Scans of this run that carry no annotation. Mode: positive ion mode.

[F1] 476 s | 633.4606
633.4643 100 | 631.4285 3 | 365.1431 3 | 337.1083 5

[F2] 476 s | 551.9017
550.3914 39 | 549.3821 100 | 337.1116 45

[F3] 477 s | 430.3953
430.3973 11 | 312.3023 19 | 311.2990 100 | 105.0349 4

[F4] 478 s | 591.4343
589.4348 21 | 429.3793 4 | 413.3748 5 | 412.3704 31 | 411.3677 100

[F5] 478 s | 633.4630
633.4646 100 | 631.4155 5 | 337.1082 15

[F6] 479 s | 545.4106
545.4091 100 | 389.2588 2 | 338.1149 4 | 337.1089 23

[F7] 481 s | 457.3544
457.3544 100 | 455.3601 11 | 455.3222 2 | 439.3631 4 | 422.3584 3 | 421.3553 4 | 185.1330 2 | 149.0605 4 | 109.1020 2

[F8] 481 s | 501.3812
501.3819 100 | 149.0615 3

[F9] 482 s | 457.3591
457.3565 100 | 455.3561 40 | 439.3649 9 | 438.3534 5 | 437.3492 5 | 421.3496 14 | 161.1349 3 | 149.0999 3 | 149.0609 8 | 133.1051 4

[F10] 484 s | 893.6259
893.6277 100 | 889.6791 1 | 337.1096 2 | 157.1239 2

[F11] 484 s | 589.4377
589.4339 100 | 412.3703 5 | 411.3702 22 | 337.1082 6

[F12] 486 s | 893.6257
893.6279 100 | 157.1243 1

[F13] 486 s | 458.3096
458.3093 100 | 456.3030 5 | 455.7997 8 | 455.3575 5 | 455.3027 9 | 422.3570 5 | 421.3499 13 | 149.0622 18 | 133.1039 6 | 107.0874 5

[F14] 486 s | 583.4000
583.4017 100 | 580.8847 1 | 580.3927 2 | 337.1074 2 | 267.1592 2 | 233.1780 2 | 157.1259 2 | 157.1078 1 | 149.0621 1 | 117.0911 3

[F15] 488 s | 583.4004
583.4003 100 | 580.3936 2 | 563.3942 2 | 365.1425 1 | 337.1110 3 | 331.2140 1 | 313.2049 2 | 175.1362 3 | 117.0929 2

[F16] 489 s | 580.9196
577.8799 100 | 558.0289 48 | 389.2531 54 | 337.1090 94 | 267.1606 73 | 117.0909 54

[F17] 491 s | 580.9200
563.3792 18 | 337.1075 43 | 262.9989 100 | 235.0045 26 | 180.9912 22 | 175.1316 18 | 162.9820 19 | 117.0936 20

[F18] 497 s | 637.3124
637.3126 38 | 583.2568 6 | 582.2524 33 | 581.2492 100 | 526.1892 8 | 525.1859 32 | 394.0947 6 | 393.0910 35 | 337.0280 28 | 147.1190 8

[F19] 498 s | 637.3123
637.3114 38 | 583.2561 7 | 582.2517 33 | 581.2493 100 | 526.1900 10 | 525.1866 33 | 394.0938 7 | 393.0908 40 | 337.0283 30 | 147.1186 8

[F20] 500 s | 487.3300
487.3324 100 | 485.3544 2 | 484.3169 2 | 466.3036 2

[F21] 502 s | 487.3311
487.3310 100 | 485.3372 3 | 484.8205 3 | 484.3340 2 | 203.1147 2

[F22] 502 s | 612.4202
612.4212 100 | 610.3558 2 | 610.3145 2 | 609.4127 2 | 609.3444 4 | 505.3435 1 | 389.2556 2 | 338.1062 1 | 337.1048 2 | 283.2727 1

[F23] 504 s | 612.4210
612.4222 100 | 610.3450 5 | 609.4019 3 | 609.3391 8 | 447.3032 2 | 337.1104 3 | 331.2140 4 | 175.1356 3 | 117.0925 6

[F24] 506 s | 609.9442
606.9025 53 | 606.4016 72 | 337.1110 100 | 211.0940 46 | 117.0934 46

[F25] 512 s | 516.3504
516.3530 100 | 157.1247 2

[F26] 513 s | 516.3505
516.3517 100 | 513.8370 1 | 513.3399 2 | 495.8381 1 | 157.1229 2

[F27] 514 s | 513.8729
495.3306 56 | 371.2521 46 | 215.1661 62 | 157.1236 100

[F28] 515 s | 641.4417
641.4431 100 | 563.3817 1 | 337.1062 2 | 331.2194 1 | 233.1782 2 | 175.1371 1 | 117.0935 3

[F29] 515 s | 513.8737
511.3736 51 | 495.3251 85 | 157.1245 100

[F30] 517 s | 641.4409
641.4412 100 | 505.3366 2 | 447.2971 3 | 389.2524 2 | 337.1079 4 | 233.1829 2 | 149.0630 2 | 117.0918 2

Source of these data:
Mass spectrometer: maXis
Sample: method: C18 RP-UPLC maXis Impact positive mode; run type: blank
